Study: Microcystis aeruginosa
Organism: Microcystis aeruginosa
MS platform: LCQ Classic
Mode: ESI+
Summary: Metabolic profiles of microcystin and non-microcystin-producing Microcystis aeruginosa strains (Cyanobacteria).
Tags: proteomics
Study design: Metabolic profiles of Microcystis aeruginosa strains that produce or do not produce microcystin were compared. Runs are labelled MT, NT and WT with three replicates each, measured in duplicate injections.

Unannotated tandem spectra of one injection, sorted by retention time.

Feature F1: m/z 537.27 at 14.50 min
197.9974: 11
266.2704: 7
267.0719: 9
375.1228: 10
425.1279: 9
451.0694: 20
452.1031: 21
452.9766: 7
492.2258: 11
508.1022: 9
509.0478: 29
517.2100: 6
518.2240: 100
519.1453: 52

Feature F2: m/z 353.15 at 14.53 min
131.1379: 9
165.0492: 6
173.0240: 4
187.1063: 8
243.0527: 28
260.0166: 5
261.0571: 100
278.2219: 5
335.0936: 19

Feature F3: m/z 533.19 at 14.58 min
196.9439: 69
197.9272: 49
264.9119: 100
265.9740: 9
292.8938: 21
337.0174: 19
401.8306: 7
422.0275: 12
447.9575: 13
488.9152: 43
489.9646: 12
505.0125: 11
515.0151: 60
516.0813: 11

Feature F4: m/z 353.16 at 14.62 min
162.8984: 6
232.9760: 5
243.0341: 38
260.9602: 100
335.0320: 18

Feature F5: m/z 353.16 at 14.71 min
242.9606: 20
260.9647: 100
335.0532: 11

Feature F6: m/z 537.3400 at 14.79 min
406.0686: 14
424.9966: 25
426.0760: 16
433.8788: 33
449.9039: 15
450.9200: 55
480.5093: 56
491.8129: 16
508.0145: 25
509.4265: 36
518.1685: 100
519.1350: 75
520.1887: 19
535.7859: 14

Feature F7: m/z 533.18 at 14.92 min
196.9115: 32
197.9404: 41
264.8790: 100
266.0066: 5
293.0327: 13
336.9637: 10
419.8148: 5
422.0143: 9
447.7561: 15
488.2538: 7
488.9376: 20
504.8225: 15
515.0541: 46
515.9829: 5

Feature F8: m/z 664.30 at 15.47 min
548.1816: 35
549.1479: 27
592.0518: 100
593.0793: 51
645.0806: 6

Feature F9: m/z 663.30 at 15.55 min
548.1180: 53
549.0938: 5
592.0137: 100
593.0593: 6
645.0713: 5

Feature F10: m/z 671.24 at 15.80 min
448.1284: 10
513.9501: 81
514.8704: 10
516.9219: 23
518.0403: 72
518.9539: 26
557.8418: 100
558.9143: 39
588.1042: 25
612.2126: 16
643.0520: 10

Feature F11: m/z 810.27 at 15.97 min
264.7472: 14
290.9114: 21
305.1609: 12
358.9702: 11
422.2773: 19
470.3382: 8
537.3596: 24
630.0281: 14
675.3970: 7
751.8627: 13
762.2289: 5
781.2568: 29
793.1851: 100

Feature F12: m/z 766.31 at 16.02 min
304.9358: 10
334.9335: 14
386.9316: 14
431.1438: 10
440.8080: 8
629.5066: 11
669.0176: 5
708.1968: 6
719.9004: 5
747.7510: 9
749.1207: 100
